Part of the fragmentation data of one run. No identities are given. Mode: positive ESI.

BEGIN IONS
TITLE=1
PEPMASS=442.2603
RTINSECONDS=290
93.0682 200
97.0660 269
109.1015 277
121.1048 254
142.9385 177
163.0881 238
187.1505 346
191.0391 284
233.2211 169
280.2271 207
343.6532 223
353.2102 207
358.1114 184
396.2675 169
397.1939 200
405.8492 338
440.3380 207
442.2615 999
END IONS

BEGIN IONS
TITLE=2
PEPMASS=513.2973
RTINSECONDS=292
81.0676 287
99.0810 311
141.0709 270
162.0218 262
163.1518 328
177.1319 270
209.1423 237
295.3580 328
300.2449 254
303.8374 262
311.0410 262
348.8972 254
449.9464 360
469.8167 303
473.6533 254
498.4444 254
507.5064 262
513.2992 999
END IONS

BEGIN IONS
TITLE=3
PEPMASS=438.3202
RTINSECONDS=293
85.0272 73
99.0821 142
144.0973 68
179.1457 81
189.1228 94
217.1930 86
218.1273 76
249.1091 71
254.2397 73
277.2231 76
309.1752 89
311.1463 89
320.2932 91
323.1186 71
326.8847 78
335.2257 71
379.2592 76
438.3211 999
END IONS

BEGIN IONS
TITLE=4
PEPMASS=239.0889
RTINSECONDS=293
83.0519 221
121.1071 54
149.1328 127
151.1483 134
193.1618 208
197.1512 107
205.0669 168
220.0285 154
221.9439 127
227.9744 261
239.0897 999
END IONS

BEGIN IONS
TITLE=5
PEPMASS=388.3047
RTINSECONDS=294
85.0343 61
123.1051 46
145.0498 163
191.1850 71
233.0356 58
259.0762 46
270.1744 54
309.9037 45
311.2231 69
312.2149 74
319.3385 59
332.8705 63
350.8748 43
369.1352 43
369.2730 56
370.8744 43
371.1966 45
388.3069 999
END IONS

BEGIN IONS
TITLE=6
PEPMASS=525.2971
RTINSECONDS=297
131.0833 65
171.1168 83
173.1303 90
177.1662 73
197.1131 65
213.1219 65
215.1412 114
219.1831 77
224.9445 67
233.1663 71
245.1893 81
248.1387 67
265.1209 65
350.3827 71
420.4575 69
422.2779 104
507.2855 98
525.2986 999
END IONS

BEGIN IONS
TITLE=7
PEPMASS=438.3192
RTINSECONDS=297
95.0848 114
123.1140 166
153.0221 102
161.1357 89
165.0701 102
182.9353 130
187.0443 118
236.1346 97
300.9076 138
309.8232 93
372.1949 130
378.2281 126
406.0819 93
407.1621 171
409.8267 93
412.4999 122
427.9800 114
438.3216 999
END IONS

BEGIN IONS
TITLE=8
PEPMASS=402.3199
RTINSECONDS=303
96.1010 146
123.1183 159
153.1205 153
185.1396 172
189.1087 159
197.1984 191
224.8964 172
269.1776 178
292.9699 216
295.0050 191
298.9035 146
314.8487 172
330.7987 153
343.2394 165
366.1984 242
370.9775 242
400.3020 369
402.3199 999
END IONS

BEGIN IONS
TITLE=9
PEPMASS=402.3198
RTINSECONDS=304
85.0178 193
85.0325 302
89.1168 227
205.1862 243
215.0320 252
265.1143 201
297.1259 269
298.2839 227
345.1568 193
354.2321 193
355.2073 210
374.3759 218
375.4285 319
383.2869 227
390.3645 210
392.2278 227
400.3004 554
402.3224 999
END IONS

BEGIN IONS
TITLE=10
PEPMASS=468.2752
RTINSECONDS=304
91.0561 199
135.0780 218
155.0833 199
192.2187 232
219.1398 238
239.1735 258
247.0978 165
261.0445 232
307.1922 199
309.1255 159
325.1005 238
366.1258 152
379.2273 179
380.3839 351
405.2389 172
466.3282 146
466.3663 192
468.2784 999
END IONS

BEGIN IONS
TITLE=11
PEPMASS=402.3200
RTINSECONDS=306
127.1459 227
175.1178 129
183.0969 144
231.2090 265
244.8649 303
282.1873 250
300.9178 151
322.8999 144
329.1891 136
338.2403 121
342.8192 151
374.3687 212
384.3057 166
387.1727 182
391.7039 394
397.4756 159
400.3147 106
402.3244 999
END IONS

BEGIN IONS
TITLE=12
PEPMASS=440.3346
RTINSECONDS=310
85.0270 135
105.0705 127
131.0876 119
141.1297 127
147.1086 152
165.1287 106
179.1036 106
244.2137 152
340.3197 131
371.1999 106
392.1765 148
393.7596 144
400.0042 182
438.0866 119
438.1964 292
438.2688 110
438.3213 178
440.3389 999
END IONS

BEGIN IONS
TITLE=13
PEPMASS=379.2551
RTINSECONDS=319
125.0551 882
146.0096 823
147.1138 705
160.1187 646
166.0774 999
177.8987 999
179.1227 676
233.0510 911
233.1300 764
245.0710 823
260.1353 852
277.2085 705
296.8762 882
300.1828 764
322.3888 646
348.0087 823
359.2621 735
377.1834 676
END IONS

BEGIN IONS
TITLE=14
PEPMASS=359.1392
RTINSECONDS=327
110.0748 230
120.9228 157
136.9198 151
149.0625 170
154.9338 145
157.0811 182
172.9427 363
174.9595 157
190.9012 170
298.2082 188
306.0972 170
321.2411 145
323.1182 206
324.1160 164
341.1256 975
344.1400 151
357.2708 151
359.1411 999
END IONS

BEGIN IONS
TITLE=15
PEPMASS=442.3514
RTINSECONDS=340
85.0143 95
85.0309 100
144.1045 86
145.0526 127
149.1254 73
179.1786 76
221.2176 76
221.2383 70
253.2436 70
264.2369 76
338.3116 70
354.1129 78
376.8352 67
398.1948 81
411.1624 67
421.1398 70
440.3622 86
442.3521 999
END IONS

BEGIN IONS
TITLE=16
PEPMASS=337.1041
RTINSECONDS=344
109.0889 236
133.0835 182
147.0822 209
195.1289 136
243.8624 309
263.8904 200
277.9646 182
284.8531 164
287.8861 154
293.0621 309
293.1883 145
294.2093 272
317.9803 263
328.1817 154
335.1857 191
335.2107 254
335.2727 154
337.1071 999
END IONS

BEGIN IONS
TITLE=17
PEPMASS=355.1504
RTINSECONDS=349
140.0719 180
142.9372 264
219.2549 160
236.9306 146
245.2263 153
251.9961 278
262.2203 166
265.2442 208
269.1080 118
275.1957 222
303.0771 139
335.2251 132
336.2850 166
339.2479 153
353.1499 236
353.1948 298
353.2360 194
355.1525 999
END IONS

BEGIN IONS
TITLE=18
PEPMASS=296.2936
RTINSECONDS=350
95.0826 59
97.1051 114
109.1033 101
158.9787 135
183.0455 135
232.2150 114
296.2948 999
END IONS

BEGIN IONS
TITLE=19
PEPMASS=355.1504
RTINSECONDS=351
142.9382 233
153.1647 71
159.0063 78
220.9151 78
236.0821 78
243.1536 74
247.2480 78
255.2053 64
260.2149 88
262.1492 135
283.1110 88
296.2923 152
297.2941 64
301.0936 67
319.2276 78
321.2126 125
352.1998 91
355.1506 999
END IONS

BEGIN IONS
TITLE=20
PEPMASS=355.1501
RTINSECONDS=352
95.0846 89
137.1342 106
142.9240 106
142.9440 136
253.2146 102
263.2241 94
264.1134 111
296.2136 111
296.2943 94
297.3011 89
325.1831 98
331.3007 98
335.1667 102
339.2148 81
351.1766 85
352.9290 85
353.1566 153
355.1519 999
END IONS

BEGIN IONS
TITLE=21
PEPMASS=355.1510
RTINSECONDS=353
142.9383 223
159.1172 141
239.2417 91
263.2085 114
263.2376 95
287.2043 100
291.1972 118
296.2933 154
308.9231 114
311.1638 114
321.2883 114
331.1942 82
331.3029 100
336.1745 136
339.2448 123
353.1655 86
353.1992 86
355.1504 999
END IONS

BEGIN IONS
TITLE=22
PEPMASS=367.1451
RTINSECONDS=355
250.9740 246
261.1519 262
269.1746 305
271.2140 246
285.1837 229
287.1928 838
289.2370 254
303.1790 296
305.1937 254
306.1579 229
308.1054 254
323.2017 220
349.1882 254
365.0985 220
365.1351 999
365.2146 288
365.2669 356
367.1464 330
END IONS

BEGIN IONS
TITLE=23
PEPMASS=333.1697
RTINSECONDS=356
161.0928 166
198.2489 53
209.0156 228
253.2138 999
253.3103 175
254.2176 280
308.9127 114
313.1786 289
328.8536 263
331.1883 237
333.1652 149
END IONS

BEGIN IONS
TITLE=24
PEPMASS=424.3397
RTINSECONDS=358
85.0300 165
95.0924 98
148.0595 84
175.1519 147
245.2232 91
272.8880 133
285.1555 88
288.9141 140
293.1506 130
322.3106 196
324.3362 102
355.1493 102
363.2509 98
369.1397 147
405.1599 200
406.1648 175
418.1733 95
424.3406 999
END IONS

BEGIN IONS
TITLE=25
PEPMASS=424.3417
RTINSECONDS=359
85.0271 90
86.0290 74
97.0915 61
140.1027 61
144.0979 61
180.1501 87
231.1757 68
238.1401 72
307.9296 79
322.3108 999
323.3141 247
351.1308 70
384.0442 74
387.1460 68
393.1597 63
399.7858 70
405.1672 105
424.3415 376
END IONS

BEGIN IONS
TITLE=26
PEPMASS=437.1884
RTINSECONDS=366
223.1379 294
225.1534 300
244.1673 214
261.1701 254
287.1896 225
331.2161 231
341.2670 647
342.2661 173
345.1978 173
349.2338 370
357.2262 271
365.1589 179
375.2441 364
383.1485 202
401.1565 185
415.1801 173
421.2239 254
437.1899 999
END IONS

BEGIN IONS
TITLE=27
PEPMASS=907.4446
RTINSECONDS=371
249.1468 80
367.2821 117
372.0876 77
385.2920 89
392.8403 80
402.2707 120
407.2789 86
419.2703 77
421.2176 77
443.2026 629
444.2047 133
466.2579 83
487.2310 999
487.4350 92
488.2368 370
489.2386 83
689.5624 89
907.4550 429
END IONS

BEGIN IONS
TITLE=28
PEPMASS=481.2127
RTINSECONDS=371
87.0443 61
225.1496 73
243.1613 140
244.1600 61
251.0829 63
261.1762 159
269.1751 81
277.1754 77
279.1862 77
287.1878 65
305.1650 63
331.2168 108
357.2276 79
375.2432 112
401.2655 193
419.2706 242
479.3046 104
481.2173 999
END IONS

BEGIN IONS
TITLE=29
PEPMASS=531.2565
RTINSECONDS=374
207.1709 20
227.1239 16
230.0717 16
243.1197 17
245.1453 21
248.1698 23
301.0247 16
308.2405 21
354.2586 18
427.3577 20
433.8083 18
449.2489 21
451.2959 18
452.3821 18
453.3187 19
495.2564 16
529.3409 35
531.2569 999
END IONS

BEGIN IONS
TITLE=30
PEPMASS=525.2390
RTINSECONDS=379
233.0701 98
237.1271 116
243.1665 156
251.0741 116
259.1660 127
277.0889 109
287.1913 112
313.1692 98
331.2117 192
357.2424 101
401.2565 159
445.2823 174
446.2910 98
469.6566 109
518.3168 105
522.3416 109
523.2204 116
525.2381 999
END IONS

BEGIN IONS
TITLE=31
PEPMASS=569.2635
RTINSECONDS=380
189.0472 128
207.0275 67
207.0494 103
223.1348 67
233.0723 177
251.0752 77
269.1671 67
331.2195 85
375.2392 190
399.2360 80
401.2560 126
445.2767 175
487.2977 72
489.3096 424
490.3148 82
505.2289 67
567.2664 77
569.2672 999
END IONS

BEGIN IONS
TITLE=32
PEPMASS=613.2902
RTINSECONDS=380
157.0862 94
189.0427 203
225.1533 88
226.1494 103
233.0728 228
277.0962 157
304.1944 111
356.0036 97
366.2250 91
445.2815 94
446.2888 134
489.3308 97
498.1544 97
531.3387 97
533.3384 194
611.2009 97
611.3585 91
613.2913 999
END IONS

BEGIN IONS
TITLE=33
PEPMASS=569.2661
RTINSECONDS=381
189.0392 116
211.0875 98
223.1527 95
224.1355 123
251.0391 98
251.0843 102
277.0976 144
308.0691 105
331.2199 256
337.2737 98
340.0443 123
375.2358 217
400.1637 95
401.2601 273
420.2773 95
445.2792 158
489.3087 477
569.2659 999
END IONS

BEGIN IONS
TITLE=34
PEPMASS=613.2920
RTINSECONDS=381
103.0776 82
151.0746 104
189.0423 147
233.0720 121
243.1538 130
251.0794 140
252.0846 123
277.0991 159
278.1021 99
303.1083 104
383.1740 89
401.2536 125
489.3109 111
517.3803 94
532.3608 89
533.3348 191
534.3265 101
613.2927 999
END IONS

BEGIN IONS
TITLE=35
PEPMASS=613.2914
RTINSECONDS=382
147.0073 126
189.0459 214
207.0520 214
216.0683 140
223.1260 161
226.0657 140
233.0720 275
251.0771 222
254.1219 126
259.0828 126
261.1734 122
319.2386 135
331.2113 170
401.2559 135
489.2996 231
533.3340 366
534.3443 218
613.2936 999
END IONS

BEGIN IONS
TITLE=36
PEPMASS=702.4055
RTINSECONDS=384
177.0490 54
189.0435 54
189.9610 55
207.0591 50
251.0728 54
277.0972 161
297.2250 52
303.1056 113
331.2159 65
534.3436 55
577.3573 94
587.4098 59
605.3589 59
605.4209 999
606.4246 403
607.3508 52
619.4495 65
679.3376 74
END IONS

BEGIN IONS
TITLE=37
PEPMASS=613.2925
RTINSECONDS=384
189.0477 266
207.0508 541
215.1367 275
241.1606 257
251.0839 247
266.9980 220
308.2538 229
313.2176 238
331.2727 247
368.1781 339
401.2193 312
473.3524 257
489.3169 312
495.0824 257
533.3329 477
537.7909 238
610.0532 229
613.2878 999
END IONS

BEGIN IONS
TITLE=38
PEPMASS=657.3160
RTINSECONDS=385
189.0356 109
233.0671 152
308.1349 99
310.1307 109
344.8048 99
357.2515 105
533.3205 96
561.3938 999
561.4584 125
561.5737 102
562.3984 234
562.4342 129
577.3549 145
578.3586 122
578.3879 142
580.3552 99
623.4111 132
657.3156 554
END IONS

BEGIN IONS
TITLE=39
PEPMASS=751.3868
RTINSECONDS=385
133.0624 26
133.0831 25
364.1349 26
437.1885 36
507.1813 23
631.4376 205
632.1980 26
632.4391 99
633.4562 32
649.4525 48
650.4532 26
650.4600 28
651.4554 59
652.4723 26
671.4897 32
672.4381 25
672.4985 26
751.3847 999
END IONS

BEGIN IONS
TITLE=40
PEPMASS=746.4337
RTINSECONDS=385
89.0621 60
195.0616 52
277.1775 56
281.9590 62
303.1076 54
401.2192 52
449.3715 56
487.2263 56
548.3813 52
562.4470 58
631.4356 65
649.3953 159
649.4457 999
650.4476 423
665.3387 56
665.6418 73
685.4240 56
695.4868 56
END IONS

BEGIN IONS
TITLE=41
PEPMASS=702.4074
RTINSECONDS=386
189.0453 58
233.0700 102
267.2322 65
277.0997 77
291.1450 66
310.0780 53
350.9781 53
574.7125 58
587.4160 87
605.3287 53
605.4216 999
606.3198 51
606.4233 313
606.6246 58
607.4307 73
621.3685 56
629.1473 70
684.3869 56
END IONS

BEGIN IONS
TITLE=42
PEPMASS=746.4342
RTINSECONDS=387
172.1212 94
232.8501 84
233.0648 127
251.0835 92
302.2805 94
420.7636 76
445.2769 76
449.3748 76
497.2574 69
584.8127 107
615.5073 69
631.4374 203
635.3886 92
649.4510 999
650.4530 585
651.4573 94
665.4371 119
744.1080 84
END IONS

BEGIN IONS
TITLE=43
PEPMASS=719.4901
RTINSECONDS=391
84.0802 43
203.1203 44
370.8774 40
372.3708 41
380.2788 48
389.2555 51
395.1951 63
402.2615 40
414.1995 41
438.8370 54
442.9684 41
571.7285 49
677.3829 48
677.4415 53
696.6488 40
703.5780 49
715.5295 41
719.4896 999
END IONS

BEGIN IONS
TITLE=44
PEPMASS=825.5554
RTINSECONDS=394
143.1096 126
375.2585 109
383.1502 131
387.1993 120
389.2476 142
451.2004 169
460.1404 153
485.2244 142
507.2671 120
561.2722 126
571.2381 115
584.7538 158
605.0714 126
636.2510 136
742.1956 136
754.3818 120
771.3504 115
825.5546 999
END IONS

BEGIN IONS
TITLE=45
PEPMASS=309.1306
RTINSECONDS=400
81.0711 195
95.0848 277
121.0983 185
139.0416 141
152.0825 81
171.0127 109
195.1374 185
219.2139 185
223.0905 114
236.8788 168
248.9424 119
258.8648 81
279.0350 33
289.1651 174
292.2686 119
299.9032 152
306.3522 60
309.1324 999
END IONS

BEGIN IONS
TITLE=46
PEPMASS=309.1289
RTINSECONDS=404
168.8655 87
184.8634 67
198.0495 63
237.2219 95
249.0647 52
268.8795 67
273.8792 67
292.0878 83
293.1370 87
307.2163 75
309.1299 999
END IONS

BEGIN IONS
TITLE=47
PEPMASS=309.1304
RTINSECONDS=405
117.0669 109
147.1062 69
151.1455 109
167.1102 129
212.1679 101
220.8736 93
240.9352 69
247.0101 61
247.2449 49
258.8610 121
274.1525 142
275.2020 109
291.2882 77
307.1572 57
307.2096 105
309.1295 999
END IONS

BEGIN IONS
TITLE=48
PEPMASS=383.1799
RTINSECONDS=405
208.0602 132
211.0497 122
237.1113 210
265.0786 93
322.9709 132
346.0044 97
358.9214 122
359.2195 73
362.3401 58
363.1974 83
369.1822 156
376.1271 39
381.4254 49
383.1799 999
END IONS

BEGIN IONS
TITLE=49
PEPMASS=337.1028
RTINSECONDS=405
85.0986 247
109.0992 247
115.9620 72
125.0058 350
191.1763 278
215.7567 62
225.0933 196
242.9269 124
243.0169 258
243.1039 124
258.8546 175
299.1856 278
318.2498 196
329.1850 134
335.2212 134
337.1032 999
END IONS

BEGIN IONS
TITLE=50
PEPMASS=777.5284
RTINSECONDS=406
115.0780 36
117.0928 42
209.0784 39
265.1467 41
339.1487 28
341.2718 33
382.8463 39
420.2484 32
468.2628 29
469.2933 29
585.3947 30
590.1069 29
621.3998 32
700.0962 38
725.3383 29
727.3940 34
735.4945 88
777.5307 999
END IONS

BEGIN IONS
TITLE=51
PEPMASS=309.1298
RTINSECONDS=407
121.1024 111
239.1118 86
276.8663 132
291.2576 78
299.8957 89
307.2096 71
309.1313 999
END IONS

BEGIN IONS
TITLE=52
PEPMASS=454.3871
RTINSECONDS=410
85.0299 217
177.1263 175
191.0279 180
199.0400 180
209.0699 126
273.8824 247
283.1682 126
296.1691 162
329.1997 235
425.1538 132
429.7446 132
431.2114 180
433.1920 205
439.2130 126
439.2505 144
451.2179 138
452.3608 187
454.3925 999
END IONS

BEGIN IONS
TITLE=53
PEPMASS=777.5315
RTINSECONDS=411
103.0755 80
240.9137 80
315.2162 90
411.2787 87
427.2134 94
449.3035 67
483.2879 84
485.1240 90
487.1570 70
587.6812 107
618.4003 74
633.3515 80
649.4503 74
684.0654 74
728.7861 80
736.0188 101
773.3214 84
777.5288 999
END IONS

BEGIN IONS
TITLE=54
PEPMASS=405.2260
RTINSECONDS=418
192.9819 154
251.1626 261
251.2447 177
275.2589 92
303.1816 184
321.1884 177
323.2331 269
325.2727 999
326.1074 92
326.2296 108
326.2745 169
327.2814 177
328.2723 200
345.1797 131
365.2735 108
367.2668 138
386.3192 123
403.2721 161
END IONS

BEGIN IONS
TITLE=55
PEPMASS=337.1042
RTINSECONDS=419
121.0960 240
176.9992 130
209.1190 157
225.0609 240
255.0531 240
257.1437 204
260.9290 213
263.1146 166
271.8562 370
295.0737 148
295.2310 185
303.1883 157
307.1752 120
309.0419 204
319.1605 148
333.3466 139
335.1488 259
337.1036 999
END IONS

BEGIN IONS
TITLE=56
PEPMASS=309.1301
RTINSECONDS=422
158.8860 168
167.1103 226
275.1924 174
306.1741 64
307.2553 155
309.1323 999
END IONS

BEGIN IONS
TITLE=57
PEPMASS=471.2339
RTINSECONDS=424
133.0835 85
165.1238 68
181.1217 81
195.1540 85
273.1679 104
275.1794 72
284.7221 91
287.0691 72
299.2550 72
311.2690 75
337.0912 111
391.3426 312
392.3570 85
441.7044 104
442.2822 124
454.3626 104
461.3254 101
471.2372 999
END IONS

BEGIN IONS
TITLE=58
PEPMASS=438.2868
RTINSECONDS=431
85.1025 244
108.0887 284
111.1054 235
133.0882 211
141.1536 219
151.1874 276
177.1080 252
211.0791 235
243.1230 203
271.2590 268
321.1132 235
329.1893 260
331.1977 284
357.7610 252
435.3572 203
435.7936 211
436.2777 203
438.2881 999
END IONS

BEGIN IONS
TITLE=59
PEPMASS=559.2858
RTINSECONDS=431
195.1151 27
219.1549 24
240.1604 23
262.0530 29
266.1827 22
273.0726 24
301.0457 25
319.2495 22
372.1372 24
411.3116 23
439.3391 32
455.3864 26
479.3335 23
479.3943 43
497.4308 22
557.3691 30
557.4067 26
559.2885 999
END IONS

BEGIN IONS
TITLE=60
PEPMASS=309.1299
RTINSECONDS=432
101.0617 126
109.0931 35
154.0091 135
161.0548 174
169.0546 130
179.0639 308
218.8719 78
245.0801 56
274.8294 56
290.8804 113
307.2591 143
307.2870 161
309.1306 999
END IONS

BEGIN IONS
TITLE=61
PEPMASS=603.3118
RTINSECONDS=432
147.0823 51
177.0417 43
194.0872 35
239.0885 52
253.1452 36
266.2152 42
278.9950 58
284.1848 39
313.1788 51
438.7879 36
483.3617 94
484.3701 50
499.3616 48
523.2994 46
524.3615 40
578.1284 38
601.2969 40
603.3138 999
END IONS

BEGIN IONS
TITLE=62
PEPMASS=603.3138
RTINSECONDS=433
95.0848 24
135.9709 33
241.2512 27
313.1785 45
313.6947 38
327.1691 27
369.7517 26
439.3240 27
479.3453 24
483.3614 102
484.3636 29
499.3607 40
523.3605 79
523.4131 29
526.7798 24
583.4030 27
600.3844 28
603.3151 999
END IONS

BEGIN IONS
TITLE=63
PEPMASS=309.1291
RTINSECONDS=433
93.0721 95
95.0868 95
179.0693 99
199.0263 156
224.1001 147
237.9068 104
254.8688 74
269.1346 130
293.1818 65
309.1334 999
END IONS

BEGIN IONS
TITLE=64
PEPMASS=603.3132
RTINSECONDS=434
179.1283 36
215.0825 59
243.1143 47
275.1868 52
303.2169 36
323.2337 46
327.2109 90
349.1284 44
471.3540 65
482.0822 36
483.2959 41
483.3278 55
483.3708 114
484.3860 41
523.3569 56
524.3475 71
524.4570 41
603.3168 999
END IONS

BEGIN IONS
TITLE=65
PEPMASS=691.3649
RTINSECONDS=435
265.1057 43
283.0978 43
287.1475 34
411.3086 34
436.3104 41
571.4210 156
572.3552 35
572.4207 35
574.4534 33
575.0454 33
587.4346 33
591.4406 34
611.4066 43
611.4987 41
687.4526 38
687.9683 36
689.3859 33
691.3698 999
END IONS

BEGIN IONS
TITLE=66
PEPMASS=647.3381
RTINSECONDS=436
184.0741 69
199.0996 46
221.0767 85
240.0838 38
265.0966 97
269.1351 37
279.1985 45
299.2040 44
309.1371 48
311.1537 38
405.2244 42
499.3347 42
527.3898 147
543.3408 52
568.3835 57
585.3729 49
643.9021 37
647.3435 999
END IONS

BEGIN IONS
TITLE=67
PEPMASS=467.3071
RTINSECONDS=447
85.1041 250
99.0813 275
111.1199 225
117.0928 275
133.0936 341
134.0869 316
175.1254 250
177.1155 233
195.1258 225
217.0398 241
229.8962 225
327.2115 300
333.1897 275
400.8050 241
410.9837 258
456.8315 300
465.3313 358
467.3055 999
END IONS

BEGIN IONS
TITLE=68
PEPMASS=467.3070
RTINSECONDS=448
88.0577 190
97.0992 204
115.1143 204
133.0872 281
166.0897 239
175.1623 289
203.0977 183
211.1134 324
239.1487 183
299.2855 197
325.2799 197
329.2031 211
334.2010 197
351.2025 183
351.6953 197
437.2241 289
464.8387 260
467.3052 999
END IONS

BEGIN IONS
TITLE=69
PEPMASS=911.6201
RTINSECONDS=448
111.1178 59
143.1049 66
244.0363 63
432.9953 74
441.1931 63
442.2311 66
482.9462 48
493.2768 50
555.2825 55
584.5614 50
590.8327 50
603.3192 50
633.4163 59
686.4630 68
791.5419 70
906.6534 50
909.4559 70
911.6255 999
END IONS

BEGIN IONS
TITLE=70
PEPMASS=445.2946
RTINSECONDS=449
85.0970 147
177.1099 176
215.0937 103
240.9080 108
262.8855 93
310.8372 113
329.1852 132
330.8065 132
333.1869 108
354.1129 122
356.3199 113
361.3258 98
367.1485 103
434.3109 176
442.7852 162
443.3134 137
443.4224 98
445.2994 999
END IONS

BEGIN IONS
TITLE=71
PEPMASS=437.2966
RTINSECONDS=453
115.1126 95
117.0909 45
135.1037 52
173.1520 60
175.0968 49
214.1600 47
230.0688 42
231.1969 88
307.3114 49
329.2326 43
330.2271 42
371.2350 56
401.2724 53
427.7575 47
435.2367 52
435.2948 47
435.3002 46
437.2977 999
END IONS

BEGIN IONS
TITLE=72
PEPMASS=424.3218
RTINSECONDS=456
81.0318 448
115.0747 143
115.1123 860
115.1400 139
117.0903 844
173.1158 186
173.1534 801
174.1591 206
175.1311 999
176.1361 230
214.1559 159
231.1913 396
233.1748 452
329.2285 135
349.2603 163
369.2657 174
371.2468 151
388.2740 139
END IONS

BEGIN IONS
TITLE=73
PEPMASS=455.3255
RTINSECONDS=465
81.0311 235
99.0411 117
101.0963 127
115.0734 107
115.1121 741
116.1141 100
117.0921 890
173.1543 999
175.1334 577
176.1359 135
214.1546 119
215.1279 111
231.1964 368
232.2022 106
233.1754 373
291.2188 188
292.2193 106
427.3058 98
END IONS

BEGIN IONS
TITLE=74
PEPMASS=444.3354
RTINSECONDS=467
99.0813 86
101.0963 94
115.0751 154
115.1124 364
117.0922 999
118.0946 141
173.1535 404
174.1548 50
175.1332 420
176.1371 92
187.1481 50
233.1761 259
234.1768 74
291.2180 92
292.2219 48
293.2299 48
349.2600 98
407.3018 76
END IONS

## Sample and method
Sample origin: Homo sapiens
Acquired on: maXis
Study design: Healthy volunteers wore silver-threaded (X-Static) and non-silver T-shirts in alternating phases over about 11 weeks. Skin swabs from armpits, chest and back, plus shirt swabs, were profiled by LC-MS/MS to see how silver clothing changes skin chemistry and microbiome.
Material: skin swab, armpit
Time: Week 6
Method: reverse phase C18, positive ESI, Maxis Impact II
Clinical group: healthy
Project: Lululemon clothes study
